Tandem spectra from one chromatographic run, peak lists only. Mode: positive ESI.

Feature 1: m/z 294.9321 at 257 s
195.103: 16
196.910: 21
197.126: 19
197.137: 21
200.899: 15
221.118: 30
226.054: 17
226.954: 100
227.895: 16
235.166: 15
235.888: 18
237.968: 17
240.979: 21
247.289: 18
251.126: 19
260.878: 24
263.151: 16
266.964: 18
270.888: 17
273.049: 15
279.194: 16
293.111: 16

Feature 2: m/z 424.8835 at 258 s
200.955: 28
212.086: 13
218.919: 18
220.937: 50
220.956: 13
226.954: 26
232.910: 15
239.148: 100
240.155: 17
245.127: 17
248.885: 13
252.075: 11
288.920: 48
329.218: 12
329.928: 16
331.912: 16
331.925: 14
331.943: 15
365.209: 12
380.153: 13
409.306: 14
423.192: 21

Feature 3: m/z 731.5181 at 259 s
200.953: 25
226.954: 100
226.968: 20
242.925: 16
256.961: 28
288.917: 17
294.938: 21
303.219: 18
378.111: 14
385.174: 18
388.853: 16
392.849: 16
397.884: 17
433.707: 14
450.912: 19
451.300: 27
451.306: 18
475.156: 20
519.844: 20
547.908: 18
729.545: 44
731.521: 21

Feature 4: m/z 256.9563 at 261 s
198.940: 59
203.013: 24
215.041: 100
218.865: 32
220.178: 79
221.133: 97
224.061: 47
225.284: 65
226.181: 41
238.098: 56
239.023: 56
240.103: 56
243.108: 56
255.147: 71

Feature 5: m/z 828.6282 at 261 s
216.917: 11
220.928: 12
226.953: 100
228.954: 9
242.925: 8
267.940: 7
280.900: 9
284.952: 10
294.938: 7
296.998: 7
355.129: 10
362.931: 9
430.834: 9
472.783: 7
492.880: 8
502.328: 8
510.876: 7
548.838: 7
647.914: 8
654.292: 7
654.620: 7
807.647: 7

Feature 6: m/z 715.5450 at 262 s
198.959: 7
226.950: 45
226.970: 8
242.934: 11
294.944: 6
303.229: 100
303.264: 12
304.234: 27
328.903: 9
378.320: 6
378.341: 6
380.842: 8
447.897: 10
458.916: 6
471.933: 6
485.850: 5
511.871: 6
527.943: 5
548.717: 6
559.921: 7
588.713: 6
683.864: 5

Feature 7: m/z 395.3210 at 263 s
195.120: 100
195.135: 15
196.123: 22
202.168: 11
208.072: 10
211.903: 10
216.971: 12
217.164: 13
221.210: 10
229.186: 10
234.939: 10
285.892: 10
293.225: 13
308.243: 17
316.866: 16
319.886: 12
329.239: 21
336.872: 11
359.277: 11
377.321: 16
393.303: 17
395.323: 24

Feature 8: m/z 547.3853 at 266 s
198.956: 8
211.024: 12
211.040: 4
226.955: 14
290.130: 5
296.956: 3
304.901: 3
305.139: 100
306.138: 15
307.878: 3
323.125: 4
323.149: 28
323.170: 5
368.884: 4
375.223: 3
384.916: 5
391.967: 3
434.876: 5
434.937: 4
461.789: 4
503.853: 3
503.969: 8

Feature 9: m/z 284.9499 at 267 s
198.957: 27
200.955: 55
201.918: 32
210.977: 48
213.124: 45
219.057: 45
224.960: 59
226.898: 29
229.235: 50
238.136: 62
241.954: 43
247.161: 55
250.193: 66
250.964: 50
251.172: 36
253.251: 48
254.996: 50
255.972: 100
269.041: 48
270.862: 45
283.209: 41
283.286: 43

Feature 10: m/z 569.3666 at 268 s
198.956: 37
216.923: 31
226.955: 75
227.114: 15
256.965: 20
270.956: 19
288.920: 31
308.933: 16
362.946: 30
363.926: 18
371.226: 100
376.923: 19
388.909: 19
396.901: 23
426.850: 19
434.956: 21
436.876: 15
456.866: 15
456.905: 14
456.926: 18
457.270: 18
493.918: 15

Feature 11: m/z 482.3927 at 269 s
200.952: 14
201.868: 9
210.908: 9
216.928: 9
226.954: 50
237.018: 9
250.910: 13
278.898: 28
283.175: 100
284.174: 18
288.897: 9
292.910: 9
299.051: 9
307.808: 9
343.698: 9
346.901: 9
362.914: 10
371.924: 10
425.120: 9
429.350: 14
439.215: 14
465.382: 14

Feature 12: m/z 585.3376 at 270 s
226.950: 100
242.934: 14
251.031: 13
255.213: 12
278.933: 16
280.892: 13
284.962: 13
298.951: 12
310.920: 18
333.020: 14
352.997: 14
354.943: 16
371.224: 38
386.911: 21
396.340: 13
400.898: 18
410.235: 13
433.882: 15
434.450: 13
447.898: 16
458.868: 27
519.134: 17

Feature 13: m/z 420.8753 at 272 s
216.917: 36
216.931: 26
218.922: 39
226.957: 33
239.147: 34
245.986: 24
273.188: 24
275.899: 24
277.006: 25
283.900: 24
284.961: 65
294.875: 36
296.998: 24
303.035: 26
322.962: 100
351.024: 25
355.011: 39
358.878: 32
386.272: 26
388.812: 23
393.845: 28
411.945: 26

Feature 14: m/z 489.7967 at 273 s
216.920: 51
216.929: 34
226.952: 100
226.970: 22
284.937: 22
285.962: 17
288.965: 33
292.928: 15
294.891: 15
303.993: 16
305.139: 15
356.910: 28
357.151: 14
368.952: 14
395.005: 25
413.877: 15
420.854: 15
422.877: 25
446.756: 14
452.264: 15
469.298: 15
476.926: 15

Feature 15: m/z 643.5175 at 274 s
198.956: 21
226.952: 100
233.891: 19
242.924: 25
288.918: 38
294.921: 21
338.986: 18
342.958: 18
357.919: 27
371.159: 46
376.767: 18
381.799: 25
418.931: 18
459.901: 20
481.826: 19
498.397: 18
504.861: 25
511.825: 29
514.068: 19
524.875: 28
539.955: 25
579.828: 24

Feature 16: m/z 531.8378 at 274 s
198.964: 31
200.947: 34
216.922: 16
226.953: 100
242.926: 38
270.985: 19
272.899: 18
288.919: 19
326.902: 17
328.828: 23
329.216: 55
329.247: 19
336.923: 24
338.932: 18
394.877: 27
422.901: 20
428.917: 20
444.972: 21
475.326: 17
489.790: 26
489.813: 52
513.815: 20

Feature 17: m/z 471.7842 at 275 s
200.954: 100
206.888: 12
226.902: 12
226.951: 63
237.964: 12
244.914: 20
262.930: 23
269.984: 14
284.179: 20
288.917: 14
289.810: 14
294.919: 27
306.909: 20
320.804: 13
332.949: 20
334.903: 18
336.923: 13
351.905: 21
352.894: 13
365.950: 12
436.817: 12
469.326: 31

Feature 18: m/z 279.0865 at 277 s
196.000: 8
196.017: 8
197.010: 10
197.126: 7
201.045: 100
202.999: 31
203.075: 10
205.018: 7
205.032: 6
208.105: 9
209.975: 6
216.922: 6
219.021: 12
219.058: 72
219.076: 10
219.175: 9
219.205: 9
220.035: 9
220.067: 10
220.937: 7
238.051: 8
254.956: 8

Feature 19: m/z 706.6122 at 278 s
204.926: 15
220.931: 14
226.950: 100
232.906: 33
294.941: 33
304.973: 14
305.915: 16
308.926: 18
368.902: 14
368.999: 16
388.918: 19
391.299: 19
406.785: 14
409.306: 19
423.272: 16
425.024: 14
431.917: 29
442.966: 14
542.698: 14
569.377: 23
572.851: 14
594.869: 16

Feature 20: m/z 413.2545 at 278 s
206.958: 20
210.915: 20
226.947: 41
226.981: 23
256.967: 21
261.136: 24
267.893: 19
268.908: 22
278.920: 30
290.090: 20
294.957: 22
301.135: 45
303.230: 24
309.087: 20
322.245: 26
328.963: 20
331.926: 50
343.082: 23
387.980: 28
395.378: 21
395.392: 23
413.260: 100

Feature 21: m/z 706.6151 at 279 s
202.061: 13
216.924: 15
218.924: 13
226.951: 100
232.910: 15
244.974: 11
283.186: 12
294.940: 13
310.920: 11
345.935: 12
371.166: 11
380.859: 11
391.302: 13
398.830: 15
405.870: 11
435.801: 14
502.962: 14
531.858: 11
566.841: 12
572.030: 11
580.885: 11
636.872: 11

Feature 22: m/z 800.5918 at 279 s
220.936: 4
226.954: 19
226.982: 3
242.922: 8
263.235: 6
264.236: 4
294.935: 3
305.334: 3
306.279: 6
337.279: 8
366.373: 6
366.388: 4
659.599: 100
659.670: 3
659.705: 5
659.959: 2
660.605: 64
660.654: 5
660.706: 7
661.609: 15
661.667: 4
733.761: 3

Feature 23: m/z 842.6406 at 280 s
200.956: 8
207.069: 6
208.927: 6
226.952: 100
242.923: 9
256.963: 6
272.939: 7
278.899: 10
288.934: 10
336.924: 8
430.887: 6
439.228: 17
568.846: 9
580.438: 17
660.595: 7
673.857: 8
696.310: 6
706.610: 17
706.642: 17
706.681: 8
707.653: 12
801.528: 6

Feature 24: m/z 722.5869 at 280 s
199.128: 13
210.966: 12
213.162: 13
216.923: 17
220.954: 22
226.950: 100
243.940: 12
246.952: 17
254.126: 12
271.712: 16
329.927: 20
361.841: 12
363.780: 14
409.351: 17
410.316: 20
437.194: 16
438.012: 13
493.311: 13
586.819: 17
620.699: 15
700.870: 12
719.870: 13

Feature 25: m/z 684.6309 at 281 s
226.953: 34
253.264: 10
264.266: 10
282.280: 100
283.282: 9
288.923: 26
292.330: 10
300.290: 30
310.307: 46
328.322: 20
362.932: 16
378.370: 9
395.017: 9
439.219: 10
477.877: 14
497.284: 10
501.879: 9
592.865: 11
666.630: 39
666.656: 24
666.693: 13
667.651: 15

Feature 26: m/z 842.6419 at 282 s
199.138: 24
216.926: 20
220.935: 23
226.952: 100
226.979: 22
236.906: 21
260.928: 24
288.921: 43
294.923: 19
504.253: 37
562.458: 21
580.418: 62
581.426: 21
655.847: 20
660.601: 18
681.605: 19
706.631: 99
707.640: 36

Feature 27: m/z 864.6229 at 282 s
202.959: 9
226.952: 100
256.960: 11
263.225: 9
288.928: 9
498.827: 15
502.326: 9
659.594: 45
660.599: 10
660.606: 14
681.580: 81
681.621: 13
682.580: 34
682.591: 36
682.621: 8
784.686: 11
805.530: 10
805.593: 18
806.580: 14
815.732: 11
845.566: 11
862.539: 9

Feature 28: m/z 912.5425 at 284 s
208.919: 8
216.926: 12
220.937: 9
226.950: 100
226.985: 10
234.890: 8
242.927: 14
256.967: 8
262.924: 9
288.917: 12
388.134: 7
399.837: 7
426.913: 9
453.887: 8
466.824: 8
607.778: 7
660.747: 8
844.563: 12
844.593: 12
845.582: 10
846.585: 12
862.780: 9

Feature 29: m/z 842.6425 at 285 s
218.920: 42
226.953: 59
502.338: 51
562.425: 67
580.436: 100
706.637: 63

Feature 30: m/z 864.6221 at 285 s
198.955: 17
226.950: 68
242.921: 9
285.889: 7
288.928: 11
414.886: 7
604.839: 7
659.603: 32
660.618: 10
661.597: 9
681.580: 100
681.642: 10
682.586: 57
683.584: 26
683.616: 9
707.642: 8
742.833: 7
805.564: 26
805.588: 20
806.580: 39
806.611: 7
807.567: 8

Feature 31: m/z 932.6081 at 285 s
198.953: 8
226.951: 75
226.975: 11
242.924: 14
310.916: 8
330.848: 7
428.924: 7
659.601: 9
681.554: 10
681.589: 23
681.634: 7
682.578: 17
683.586: 9
805.563: 22
805.584: 19
806.560: 24
806.583: 15
864.597: 15
864.648: 100
865.633: 17
865.662: 31
866.673: 6

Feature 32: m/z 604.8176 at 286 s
194.944: 19
198.952: 47
200.957: 100
218.926: 19
226.950: 100
242.140: 19
243.952: 25
256.960: 20
262.922: 33
262.927: 50
285.962: 19
302.953: 22
313.915: 19
336.936: 26
362.866: 45
396.831: 27
398.891: 21
462.274: 19
486.956: 26
536.849: 73
537.874: 26
567.842: 19

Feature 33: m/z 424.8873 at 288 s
218.916: 18
220.938: 90
226.952: 19
239.140: 19
239.152: 57
239.172: 27
245.115: 66
245.128: 42
270.956: 14
275.175: 13
278.926: 13
288.922: 100
288.951: 21
291.003: 14
300.926: 15
307.864: 14
326.950: 13
327.875: 13
331.923: 35
337.980: 13
355.016: 15
356.810: 13

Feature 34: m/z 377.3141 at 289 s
195.126: 23
209.160: 26
212.066: 30
217.097: 27
226.898: 25
230.979: 27
232.076: 26
236.902: 29
239.930: 25
244.995: 24
254.883: 28
256.970: 27
260.933: 25
270.170: 24
284.927: 27
308.098: 25
312.940: 27
317.956: 32
334.169: 26
337.972: 100
359.164: 28
375.226: 25

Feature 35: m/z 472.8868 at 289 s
200.946: 100
218.866: 19
223.059: 13
226.951: 29
228.940: 13
266.866: 12
272.978: 13
275.891: 12
290.921: 33
294.932: 31
306.957: 13
310.219: 13
336.853: 13
336.951: 14
360.948: 12
376.978: 12
383.959: 13
401.983: 17
413.254: 13
442.884: 23
452.804: 14
471.224: 14

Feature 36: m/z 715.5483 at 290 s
216.921: 22
220.933: 27
226.951: 100
226.987: 22
270.972: 25
327.007: 28
362.924: 30
362.930: 57
362.936: 37
377.323: 36
379.325: 48
390.841: 23
397.338: 24
415.342: 23
427.868: 29
435.330: 25
496.011: 23
511.848: 37
547.920: 27
644.786: 28
648.936: 25
668.824: 23

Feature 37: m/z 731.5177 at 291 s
198.957: 38
216.920: 13
220.944: 14
226.949: 100
226.970: 12
242.926: 20
267.927: 12
272.943: 13
283.062: 11
364.953: 13
388.968: 16
402.917: 19
419.906: 13
420.936: 14
430.908: 12
513.893: 15
522.906: 12
530.836: 13
601.834: 14
628.872: 12
660.727: 11
713.554: 24

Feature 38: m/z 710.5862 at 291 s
197.126: 4
205.195: 3
226.953: 8
226.997: 3
227.127: 3
242.930: 4
251.173: 3
253.195: 4
256.965: 3
271.203: 3
362.907: 3
362.929: 2
375.304: 2
377.321: 100
377.359: 9
377.385: 4
378.324: 25
379.329: 6
395.335: 15
396.332: 5
401.885: 3
571.905: 2

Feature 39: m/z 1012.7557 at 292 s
200.954: 10
226.952: 100
242.926: 18
255.093: 9
256.962: 11
267.926: 9
284.954: 18
294.936: 17
336.912: 9
340.264: 11
420.880: 12
430.912: 20
480.240: 10
501.381: 8
518.874: 8
570.476: 12
603.055: 8
805.788: 9
910.796: 9
933.286: 8
987.194: 9
1010.750: 16

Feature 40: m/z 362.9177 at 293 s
197.894: 20
203.068: 19
211.015: 19
226.041: 22
226.887: 38
226.950: 100
236.876: 27
252.864: 18
254.881: 19
260.911: 22
264.947: 22
264.961: 21
266.891: 19
266.921: 19
278.902: 29
279.020: 20
294.933: 21
303.187: 20
306.874: 21
318.920: 22
323.962: 23
329.168: 20

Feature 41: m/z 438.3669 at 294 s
232.904: 16
232.916: 11
239.147: 100
239.187: 11
240.148: 7
254.900: 10
274.175: 6
274.941: 5
279.202: 6
290.885: 6
300.895: 9
306.144: 7
340.206: 9
342.994: 10
363.929: 8
377.911: 13
381.022: 7
381.943: 5
383.915: 7
393.901: 8
414.727: 6
436.341: 6

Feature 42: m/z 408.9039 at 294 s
195.021: 21
195.109: 32
195.123: 100
197.191: 20
200.951: 36
212.920: 18
226.962: 23
238.171: 21
248.928: 33
250.178: 48
272.944: 80
272.960: 39
279.151: 26
282.980: 19
296.012: 19
296.985: 27
311.039: 33
319.998: 28
350.903: 35
360.323: 18
362.919: 19
392.916: 19

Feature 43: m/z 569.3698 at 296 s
198.957: 23
226.953: 100
241.169: 11
271.951: 20
274.939: 17
285.968: 13
294.941: 14
297.059: 20
304.894: 19
316.122: 11
330.831: 11
364.949: 14
368.167: 11
371.229: 46
371.246: 37
426.797: 22
430.849: 13
445.889: 15
456.934: 17
502.887: 15
513.879: 14
523.896: 11

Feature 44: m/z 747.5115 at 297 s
197.073: 8
200.949: 17
216.917: 7
226.953: 100
242.924: 10
256.960: 9
301.212: 9
309.168: 7
336.858: 7
342.979: 9
407.876: 7
467.916: 7
480.238: 7
531.797: 9
609.817: 8
618.918: 7
624.839: 12
657.934: 9
699.802: 8
728.715: 7
730.688: 8
744.540: 9

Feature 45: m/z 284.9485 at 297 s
200.955: 70
206.202: 29
209.129: 28
209.151: 29
211.947: 20
212.949: 28
223.075: 45
223.113: 33
224.949: 42
225.045: 29
226.252: 37
226.898: 20
234.146: 36
249.122: 32
250.181: 33
251.131: 29
251.199: 100
252.139: 24
255.179: 43
261.104: 28
264.115: 25
283.268: 39

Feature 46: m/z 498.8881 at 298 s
198.962: 4
216.920: 8
225.045: 7
225.048: 12
225.054: 11
226.951: 100
232.911: 4
243.065: 4
244.899: 5
254.976: 5
266.891: 4
276.986: 3
283.173: 8
286.928: 4
304.952: 4
320.886: 4
362.925: 12
403.814: 4
406.964: 4
430.836: 13
430.896: 4
434.986: 4

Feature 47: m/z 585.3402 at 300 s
198.958: 20
200.952: 12
210.990: 10
226.953: 100
226.970: 28
242.926: 15
284.952: 13
294.936: 23
310.920: 15
354.036: 14
354.927: 11
360.887: 10
371.230: 24
372.943: 16
399.903: 18
406.903: 12
413.902: 12
437.009: 11
446.899: 14
459.892: 10
472.881: 16
541.118: 14

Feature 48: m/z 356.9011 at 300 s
195.083: 10
197.189: 11
199.160: 11
206.961: 10
214.162: 10
220.936: 100
222.879: 20
247.096: 10
248.972: 13
251.267: 11
288.922: 41
305.133: 10
311.017: 11
321.322: 12
323.289: 14
327.075: 11
328.879: 11
328.932: 10
330.973: 11
338.348: 28
339.355: 11
343.108: 13

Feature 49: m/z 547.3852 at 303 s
200.949: 3
211.027: 3
226.952: 14
247.034: 3
270.952: 4
284.953: 5
286.918: 3
305.138: 100
305.179: 3
306.139: 14
307.157: 6
323.149: 18
324.138: 4
324.151: 3
324.194: 5
340.929: 3
343.225: 3
346.170: 10
362.934: 3
366.832: 4
368.999: 3
422.910: 3

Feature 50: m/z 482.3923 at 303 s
221.136: 15
225.051: 12
226.954: 27
237.138: 8
239.148: 8
268.984: 8
269.969: 8
281.855: 8
283.175: 100
283.194: 15
284.187: 13
296.808: 9
306.999: 13
309.160: 9
334.791: 8
336.955: 12
347.899: 8
354.926: 9
363.299: 8
369.857: 10
452.876: 9
453.965: 9

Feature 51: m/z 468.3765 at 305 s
196.147: 17
226.954: 31
226.964: 18
240.158: 18
261.960: 23
262.922: 50
280.159: 19
283.176: 100
296.961: 26
305.866: 16
316.955: 18
320.807: 17
330.993: 16
331.921: 35
336.653: 19
344.993: 16
346.952: 16
348.902: 16
354.964: 27
377.799: 16
411.010: 16
417.891: 16

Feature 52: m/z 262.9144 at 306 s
201.024: 50
203.076: 100
204.068: 8
206.994: 15
213.023: 10
217.095: 15
219.155: 16
219.754: 10
219.990: 6
220.133: 19
220.972: 16
221.015: 18
231.032: 12
238.911: 13
244.097: 13
245.177: 15

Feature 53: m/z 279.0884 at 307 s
196.993: 16
199.005: 15
201.047: 100
201.067: 50
202.049: 65
202.066: 27
203.001: 47
203.033: 14
203.069: 38
205.014: 48
209.007: 20
219.019: 16
219.056: 82
220.040: 20
223.024: 16
223.056: 18
223.095: 14
232.972: 17
236.031: 15
237.152: 18
260.110: 17
271.180: 17

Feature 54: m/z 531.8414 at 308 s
198.957: 38
200.952: 66
208.885: 32
225.072: 50
226.951: 100
226.970: 42
262.925: 50
294.931: 39
328.892: 33
329.216: 85
329.899: 33
330.907: 36
380.837: 29
396.833: 38
439.812: 31
453.792: 49
471.803: 47
473.838: 37
485.851: 34
489.807: 66
515.409: 31
516.438: 31

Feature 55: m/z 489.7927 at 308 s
216.929: 37
216.946: 14
218.921: 15
220.935: 22
226.945: 36
226.957: 23
254.942: 14
258.960: 14
270.996: 14
284.962: 24
286.967: 16
288.925: 100
310.100: 14
353.839: 19
388.924: 17
392.938: 14
399.749: 16
415.844: 14
440.826: 14
453.401: 14
466.298: 16
488.289: 14

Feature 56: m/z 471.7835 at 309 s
200.950: 100
226.954: 50
238.947: 21
250.893: 31
254.888: 35
263.022: 22
268.902: 30
275.886: 23
284.183: 21
288.924: 34
294.917: 59
303.931: 21
304.888: 54
306.879: 23
321.100: 22
326.958: 20
336.925: 28
347.137: 25
358.028: 23
371.154: 26
413.260: 21
469.330: 75

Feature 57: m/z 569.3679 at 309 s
216.951: 29
226.951: 100
226.969: 45
242.921: 24
280.894: 22
291.944: 25
294.934: 24
300.894: 56
308.931: 23
320.925: 22
322.950: 35
362.934: 24
368.877: 28
368.883: 39
371.230: 59
376.945: 18
424.801: 20
430.914: 21
456.909: 20
471.795: 26
472.906: 21
489.830: 20

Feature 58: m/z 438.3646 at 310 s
195.121: 20
226.951: 11
226.981: 8
231.016: 5
232.905: 20
234.891: 8
236.980: 6
239.148: 100
239.170: 12
240.134: 10
240.145: 8
253.122: 6
286.936: 8
300.923: 6
306.142: 9
322.887: 6
323.144: 6
324.829: 12
367.894: 6
371.158: 11
381.942: 8
391.927: 8

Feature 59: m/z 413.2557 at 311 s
196.124: 9
200.951: 8
209.909: 9
210.908: 9
232.905: 11
232.963: 9
245.904: 8
262.920: 13
274.908: 9
285.023: 9
285.145: 14
292.881: 9
298.853: 9
301.137: 22
343.882: 9
355.005: 9
356.911: 9
362.866: 11
394.256: 11
410.309: 15
411.360: 13
413.259: 100

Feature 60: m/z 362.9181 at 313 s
197.914: 13
203.051: 14
203.177: 13
207.064: 19
213.086: 15
224.930: 20
225.073: 15
226.953: 100
227.057: 17
227.971: 19
229.133: 14
236.949: 15
266.197: 13
273.127: 22
287.974: 14
295.238: 15
295.959: 14
302.953: 15
316.116: 14
329.232: 15
329.871: 14
360.323: 19

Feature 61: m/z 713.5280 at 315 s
198.957: 5
220.940: 4
225.052: 8
226.950: 28
303.229: 100
303.277: 7
304.235: 11
305.232: 4
335.881: 3
366.861: 4
413.864: 3
429.829: 4
433.306: 54
434.309: 7
434.321: 8
435.314: 5
435.325: 5
440.884: 4
493.373: 3
496.825: 3
543.881: 4
623.850: 3

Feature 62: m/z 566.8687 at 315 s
198.963: 15
226.950: 100
238.082: 8
302.916: 10
309.282: 12
312.944: 10
329.974: 9
330.847: 14
331.182: 10
331.922: 12
342.971: 11
362.916: 19
371.227: 17
400.959: 9
401.167: 9
427.902: 9
430.913: 29
441.903: 10
452.850: 15
453.846: 12
477.833: 10
500.807: 9

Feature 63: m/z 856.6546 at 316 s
198.947: 7
200.940: 7
200.953: 15
216.918: 15
226.951: 100
226.975: 13
233.178: 10
242.916: 9
242.943: 10
284.954: 10
298.961: 12
329.268: 7
331.918: 9
362.929: 25
376.880: 15
410.866: 10
497.345: 8
498.966: 9
518.876: 7
721.876: 7
735.878: 7
752.044: 8
